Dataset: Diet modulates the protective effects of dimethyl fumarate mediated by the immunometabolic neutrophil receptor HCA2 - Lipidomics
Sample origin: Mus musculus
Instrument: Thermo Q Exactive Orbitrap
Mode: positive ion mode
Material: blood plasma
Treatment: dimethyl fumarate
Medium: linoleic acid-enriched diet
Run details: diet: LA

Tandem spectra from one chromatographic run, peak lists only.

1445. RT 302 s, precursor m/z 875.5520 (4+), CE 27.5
283.1765: 81;
283.2640: 102;
309.2791: 1000;
310.2845: 173;
327.2150: 85;
468.4415: 96

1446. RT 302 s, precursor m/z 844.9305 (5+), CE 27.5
307.2635: 103;
309.2795: 1000;
310.2833: 267;
463.2575: 84;
508.4298: 82;
535.3402: 84;
811.1041: 83;
1181.1696: 95;
3489.1265: 116

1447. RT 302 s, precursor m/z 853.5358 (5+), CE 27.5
309.2797: 1000;
310.2831: 187;
703.8781: 136;
771.1842: 125;
876.4832: 136;
1621.9924: 135

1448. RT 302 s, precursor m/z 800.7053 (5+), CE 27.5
283.2637: 151;
309.2794: 1000;
310.2825: 376;
372.0847: 194;
382.0402: 154;
419.9071: 137;
421.9232: 139;
443.0478: 138;
508.5404: 194;
636.4650: 169;
839.2357: 190;
970.9918: 169;
1302.8982: 181;
1380.6613: 203;
3829.4702: 250

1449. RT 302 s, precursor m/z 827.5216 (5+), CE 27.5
283.2643: 161;
284.2658: 124;
309.2798: 1000;
310.2838: 195;
759.2151: 147;
1221.6189: 142;
1833.4900: 151

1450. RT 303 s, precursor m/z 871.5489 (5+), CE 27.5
309.2791: 1000;
310.2833: 282;
389.1014: 73;
508.3593: 131;
632.7548: 91;
865.3773: 90;
884.6455: 94;
1416.3827: 87;
1598.6456: 109;
4185.2534: 117

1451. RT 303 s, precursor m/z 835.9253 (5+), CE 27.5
309.2794: 1000;
310.2832: 210;
364.6405: 140;
393.3190: 100;
429.3863: 143;
566.4847: 131;
768.5497: 131;
1272.7552: 172

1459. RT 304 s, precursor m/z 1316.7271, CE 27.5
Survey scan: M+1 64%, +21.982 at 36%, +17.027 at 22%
91.9482: 426;
91.9541: 457;
119.9805: 233;
126.0555: 248;
172.9696: 197;
186.0773: 515;
204.0870: 1000;
264.2697: 409;
290.0840: 218;
368.2017: 249;
1013.5565: 243

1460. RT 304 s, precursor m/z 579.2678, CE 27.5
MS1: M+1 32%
50.0600: 45;
74.9018: 48;
91.9505: 174;
104.1071: 372;
105.1110: 80;
131.8903: 59;
142.9391: 285;
164.9210: 1000;
184.0741: 356;
185.0769: 103

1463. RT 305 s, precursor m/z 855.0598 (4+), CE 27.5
236.6004: 87;
244.6340: 102;
260.1766: 99;
305.5774: 99;
307.2645: 176;
309.2794: 1000;
310.2818: 206;
418.5066: 102;
551.7763: 117;
664.4460: 131;
776.5162: 148;
1054.3755: 129;
2303.3096: 143;
2912.2549: 173

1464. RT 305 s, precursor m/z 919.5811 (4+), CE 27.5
273.2422: 114;
307.2608: 106;
309.2794: 1000;
310.2841: 227;
313.1587: 91;
321.1129: 100;
321.5409: 95;
357.6640: 110;
380.1628: 98;
709.6090: 138;
709.8551: 156;
720.9822: 134;
895.1469: 129;
1113.5333: 134;
1304.1902: 130;
1455.2539: 139;
1916.4744: 167;
2215.2925: 163

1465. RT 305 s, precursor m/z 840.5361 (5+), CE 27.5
301.3514: 75;
309.2794: 1000;
310.2839: 136;
424.8654: 96;
475.4677: 95;
737.2437: 104;
1119.7659: 122;
1873.0906: 130;
2529.3445: 121

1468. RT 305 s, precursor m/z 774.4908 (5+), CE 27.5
309.2795: 1000;
310.2829: 184;
352.4358: 134;
397.4659: 156;
512.5792: 206;
652.1349: 188;
655.2847: 170;
835.8244: 169;
1631.3268: 218;
3266.5862: 240

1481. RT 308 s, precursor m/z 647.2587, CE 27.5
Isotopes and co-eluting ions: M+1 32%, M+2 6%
73.0834: 24;
90.9773: 43;
91.9520: 80;
128.1692: 29;
142.9390: 305;
146.0980: 29;
164.9210: 1000;
165.1848: 28;
184.0739: 124;
232.9082: 419;
574.7670: 33

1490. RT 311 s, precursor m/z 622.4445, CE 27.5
86.0967: 36;
91.9530: 44;
184.0739: 1000;
185.0776: 94;
185.9910: 35;
554.3329: 66

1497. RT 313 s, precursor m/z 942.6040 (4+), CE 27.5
272.4800: 36;
307.2650: 77;
309.2789: 272;
310.2847: 46;
527.9722: 41;
637.1370: 38;
735.3168: 44;
815.1984: 44;
892.7592: 42;
942.6074: 1000;
1017.2919: 45;
1246.1938: 47;
3059.8701: 55

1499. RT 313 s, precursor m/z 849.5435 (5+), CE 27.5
309.2796: 1000;
310.2827: 207;
312.2846: 62;
320.1901: 74;
357.8855: 74;
380.0240: 89;
508.3509: 126;
640.9378: 91;
763.0788: 98;
820.3360: 94;
2076.7708: 110;
3571.4226: 128

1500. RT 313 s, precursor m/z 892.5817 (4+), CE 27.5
246.6497: 78;
256.5220: 98;
283.2638: 102;
284.0117: 73;
307.2634: 159;
309.2795: 1000;
310.2823: 139;
366.1295: 94;
508.4020: 115;
694.1844: 90;
725.3921: 102;
731.3958: 103;
1097.5710: 125;
1598.1619: 139;
1993.5874: 141

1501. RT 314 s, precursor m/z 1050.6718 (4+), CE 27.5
289.6108: 312;
295.5953: 283;
309.2794: 1000;
359.9563: 320;
423.8202: 300;
426.5397: 305;
874.8740: 333;
1560.4847: 458;
2077.9390: 464;
2179.4712: 442;
2791.5242: 479;
3653.4802: 461

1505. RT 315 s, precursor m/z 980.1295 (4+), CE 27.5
283.1748: 68;
307.2652: 57;
309.2796: 1000;
310.2845: 146;
327.2050: 61;
440.3032: 54;
629.6987: 58;
646.2953: 54;
1047.7540: 60;
2181.8896: 77;
2256.4607: 77;
2994.2639: 76;
3287.9675: 82

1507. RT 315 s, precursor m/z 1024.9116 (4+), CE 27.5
309.2794: 1000;
310.2825: 187;
676.3738: 66;
939.5972: 79;
1139.7491: 74;
1392.5763: 76

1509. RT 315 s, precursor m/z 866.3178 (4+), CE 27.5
307.2633: 76;
309.2798: 1000;
310.2834: 206;
327.2044: 58;
331.9604: 62;
479.6516: 71;
508.3622: 90;
1321.6038: 97;
1773.0149: 97

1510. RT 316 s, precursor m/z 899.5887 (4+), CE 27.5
307.2648: 99;
309.2796: 1000;
310.2835: 230;
353.3080: 63;
389.9758: 128;
536.2870: 65;
978.4048: 65;
1299.9242: 77;
1706.9850: 75;
2423.5786: 81;
2654.2991: 84

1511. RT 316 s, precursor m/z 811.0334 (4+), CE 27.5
263.3382: 77;
283.1771: 76;
307.2635: 146;
309.2798: 1000;
310.2825: 79;
331.4000: 88;
333.1033: 85;
339.3130: 77;
508.3916: 100;
1673.5989: 134

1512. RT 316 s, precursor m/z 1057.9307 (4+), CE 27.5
309.2795: 1000;
310.2842: 174;
337.1848: 102;
508.3812: 181;
509.2654: 118;
517.7411: 108;
549.6908: 146;
684.1270: 142;
1108.5725: 154;
1410.1078: 160;
1718.9034: 151;
1781.3733: 150;
3358.3354: 195;
3803.1467: 228

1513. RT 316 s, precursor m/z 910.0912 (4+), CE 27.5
307.2636: 123;
309.2797: 1000;
310.2834: 217;
361.4624: 71;
507.4075: 74;
513.3366: 82;
575.1054: 88;
769.9427: 105;
1434.8636: 104;
2777.7290: 115

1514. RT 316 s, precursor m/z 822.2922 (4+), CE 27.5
286.4098: 73;
307.2646: 135;
309.2796: 1000;
310.2847: 258;
508.0806: 83;
565.4211: 90;
688.7753: 114

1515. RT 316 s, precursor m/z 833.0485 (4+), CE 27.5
283.2644: 84;
309.2798: 1000;
310.2841: 190;
327.2005: 79;
329.7175: 55;
331.1748: 53;
520.7348: 74;
1024.9984: 70;
2563.8655: 79

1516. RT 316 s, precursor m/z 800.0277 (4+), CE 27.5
307.2637: 157;
309.2799: 1000;
310.2831: 183;
535.9976: 132;
1601.1277: 143;
2218.7114: 149;
2372.8882: 157

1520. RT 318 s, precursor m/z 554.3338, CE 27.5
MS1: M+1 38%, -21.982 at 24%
61.9093: 57;
67.0378: 58;
91.9480: 109;
91.9544: 218;
124.9383: 288;
142.9387: 308;
167.9801: 144;
185.9909: 1000;
297.1859: 70;
308.2098: 69;
508.2356: 90;
554.3352: 431
